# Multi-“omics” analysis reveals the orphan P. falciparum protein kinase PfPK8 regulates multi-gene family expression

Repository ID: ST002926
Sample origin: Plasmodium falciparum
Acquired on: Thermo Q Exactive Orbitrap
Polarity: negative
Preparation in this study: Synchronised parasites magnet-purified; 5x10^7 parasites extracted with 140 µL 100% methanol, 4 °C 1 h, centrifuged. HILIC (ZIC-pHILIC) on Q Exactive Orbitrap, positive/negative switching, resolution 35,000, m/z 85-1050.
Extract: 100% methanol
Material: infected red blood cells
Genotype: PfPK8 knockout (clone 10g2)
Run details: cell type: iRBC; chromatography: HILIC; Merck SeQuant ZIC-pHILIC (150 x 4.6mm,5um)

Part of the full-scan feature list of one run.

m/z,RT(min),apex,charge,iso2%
629.896,15.73,9.9e5,-,-
727.873,15.73,8.6e5,-,-
259.022,15.73,5.3e5,1,-
433.942,15.74,9.8e5,-,-
335.966,15.77,1.0e6,-,-
770.915,15.77,7.5e5,1,5
140.012,15.79,1.7e7,1,1
237.989,15.79,4.7e6,1,2
672.939,15.79,9.3e5,1,6
96.963,15.79,6.8e5,-,-
813.958,15.80,5.7e5,1,6
574.961,15.80,5.4e5,1,-
281.031,15.82,7.8e5,-,-
346.126,15.85,6.3e5,1,-
289.033,15.98,1.3e6,1,2
565.048,16.00,8.3e6,1,5
387.010,16.00,7.1e5,1,3
402.995,16.13,1.7e6,1,4
445.053,16.15,6.2e6,1,3
281.979,16.15,5.2e5,1,-
184.002,16.16,1.7e6,1,2
387.117,16.25,2.5e6,1,3
189.052,16.28,2.3e6,1,1
260.125,16.33,1.4e6,1,2
175.036,16.35,4.1e6,1,1
132.030,16.35,1.6e6,1,-
362.051,16.44,3.5e6,1,2
742.069,16.50,9.6e5,1,-
372.141,16.57,1.8e6,1,3
259.022,16.58,1.6e6,1,2
232.130,16.58,5.4e5,1,-
184.986,16.60,8.4e5,-,-
241.012,16.70,1.2e6,1,2
202.120,16.70,6.8e5,1,-
96.960,16.77,6.4e5,-,-
425.081,16.79,6.4e5,1,10
338.067,16.81,1.1e6,1,4
96.960,16.92,2.0e6,-,-
261.073,16.92,1.1e6,1,-
179.056,16.96,1.6e6,1,1
259.022,16.98,2.2e6,1,2
549.297,16.99,1.3e6,1,8
356.989,16.99,6.3e5,1,6
775.466,16.99,6.0e5,-,-
96.969,17.01,1.8e6,-,-
96.960,17.02,2.3e6,-,-
247.057,17.04,2.5e6,1,2
229.047,17.06,5.2e5,1,-
611.145,17.14,4.1e6,1,13
709.115,17.14,8.8e5,1,20
96.969,17.23,1.6e6,-,-
96.969,17.38,1.4e6,-,-
194.937,17.45,6.3e5,-,-
194.928,17.51,1.0e7,-,-
96.960,17.51,7.2e6,1,5
216.909,17.51,1.6e6,-,-
196.923,17.51,8.9e5,-,-
354.061,17.71,1.2e6,1,5
191.020,17.73,1.1e7,1,-
96.969,17.93,1.3e6,-,-
96.969,18.05,1.2e6,-,-
422.088,18.09,6.4e5,1,6
96.969,18.17,1.2e6,-,-
96.960,18.38,9.9e5,-,-
96.969,19.21,9.3e5,-,-
96.960,19.21,7.0e5,-,-
96.969,19.43,8.5e5,-,-
513.329,19.66,5.9e5,-,-
96.960,19.68,5.6e5,-,-
451.329,19.70,1.2e6,1,-
514.326,19.70,6.5e5,1,-
96.960,19.75,5.4e5,-,-
96.969,19.76,7.5e5,-,-
96.969,19.88,7.7e5,-,-
96.960,20.02,5.8e5,-,-
96.969,20.07,7.5e5,-,-
96.969,20.13,7.6e5,-,-
96.960,20.32,5.4e5,-,-
96.969,20.39,7.0e5,-,-
96.960,20.46,5.6e5,-,-
96.969,20.56,6.8e5,-,-
96.960,20.78,5.5e5,-,-
96.969,20.90,6.4e5,-,-
96.969,21.05,6.2e5,-,-
307.151,21.17,8.7e5,1,-
96.969,21.17,6.4e5,-,-
96.969,21.38,5.8e5,-,-
96.969,22.48,5.2e5,-,-
145.098,22.67,4.0e6,1,-
173.104,23.70,7.7e6,-,-
131.083,23.70,5.7e5,1,-
195.086,23.75,5.7e5,-,-
122.976,26.14,5.5e5,-,-
100.978,26.16,7.1e5,-,-
122.958,26.16,7.0e5,-,-
228.908,26.16,6.4e5,-,-
190.955,26.17,3.1e6,-,-
256.927,26.17,1.7e6,-,-
96.988,26.17,1.1e6,-,-
296.921,26.17,8.1e5,-,-
362.891,26.19,8.4e5,-,-
897.706,26.19,7.4e5,-,-
150.962,26.21,2.4e6,-,-
122.977,26.21,9.4e5,-,-
100.992,26.21,7.8e5,-,-
802.741,26.21,5.7e5,-,-
188.939,26.22,6.9e7,1,1
228.932,26.22,5.8e7,1,2
294.903,26.22,4.4e7,1,-
334.896,26.22,3.8e7,1,2
347.886,26.22,1.8e7,1,-
206.950,26.22,1.6e7,1,-
440.860,26.22,1.5e7,1,-
312.914,26.22,8.5e6,-,-
484.850,26.22,3.6e6,-,-
378.886,26.22,2.8e6,-,-
738.758,26.22,1.2e6,-,-
389.877,26.22,1.1e6,-,-
462.869,26.22,7.1e5,-,-
431.868,26.22,6.9e5,-,-
590.814,26.22,6.8e5,-,-
621.814,26.22,6.2e5,-,-
568.833,26.22,6.0e5,-,-
495.841,26.22,5.5e5,-,-
400.868,26.24,4.6e7,1,2
162.960,26.24,1.7e7,1,-
367.882,26.24,1.6e7,1,-
612.796,26.24,1.2e7,1,4
506.832,26.24,1.1e7,1,-
824.725,26.24,6.6e6,1,4
268.924,26.24,5.5e6,1,-
546.824,26.24,3.9e6,-,-
930.690,26.24,3.1e6,1,6
314.900,26.24,2.7e6,-,-
718.761,26.24,2.7e6,1,-
579.811,26.24,2.2e6,-,-
559.814,26.24,2.2e6,1,-
632.793,26.24,1.7e6,-,-
348.388,26.24,1.5e6,2,-
401.369,26.24,1.4e6,-,-
1014.671,26.24,1.2e6,-,-
368.384,26.24,1.2e6,2,-
526.829,26.24,9.9e5,-,-
1036.653,26.24,9.4e5,-,-
791.741,26.24,8.3e5,-,-
601.805,26.24,5.3e5,-,-
100.985,26.25,3.2e7,1,1
140.978,26.25,9.1e6,-,-
665.779,26.25,2.0e6,1,-
685.776,26.25,1.9e6,1,-
453.850,26.25,1.2e6,-,-
908.707,26.25,1.1e6,-,-
771.743,26.25,9.8e5,-,-
654.788,26.25,8.3e5,-,-
246.942,26.25,8.3e5,-,-
295.405,26.25,8.0e5,-,-
122.968,26.27,4.0e7,1,1
166.957,26.27,1.8e7,1,2
144.975,26.27,1.5e7,-,-
184.968,26.27,1.3e7,-,-
272.922,26.27,2.8e6,-,-
168.973,26.27,1.5e6,-,-
188.921,26.27,1.3e6,-,-
356.904,26.27,1.1e6,-,-
228.908,26.27,9.0e5,-,-
844.726,26.27,6.3e5,-,-
877.708,26.27,6.0e5,-,-
122.977,26.32,7.1e5,-,-
100.979,26.33,7.3e5,-,-
204.913,26.65,6.1e5,1,7
220.887,26.88,9.6e5,1,15
116.950,26.88,6.2e5,-,-
116.967,26.89,5.7e5,-,-
260.906,26.93,1.5e6,1,15
254.872,26.93,6.2e5,-,-
116.960,26.94,2.4e7,-,-
160.949,26.94,1.5e7,1,1
236.861,26.94,1.3e7,-,-
154.915,26.94,5.7e6,1,14
198.905,26.94,5.2e6,1,15
336.817,26.94,3.4e6,1,28
238.859,26.94,2.8e6,1,7
292.828,26.94,1.9e6,1,33
436.774,26.94,1.7e6,1,35
298.862,26.94,1.4e6,1,27
216.916,26.94,1.3e6,1,-
398.818,26.94,8.3e5,-,-
536.730,26.94,7.0e5,1,43
474.729,26.94,5.8e5,1,36
374.773,26.96,1.8e6,1,35
430.739,26.96,7.0e5,-,-
512.685,26.98,5.5e5,-,-
118.958,26.99,1.8e6,-,-
162.948,26.99,1.1e6,1,-
100.964,26.99,9.5e5,-,-
144.954,26.99,5.8e5,-,-
293.176,27.87,2.7e6,1,2
171.139,27.90,6.1e5,1,-
94.980,28.01,1.2e6,-,-
166.054,28.02,1.0e6,1,6
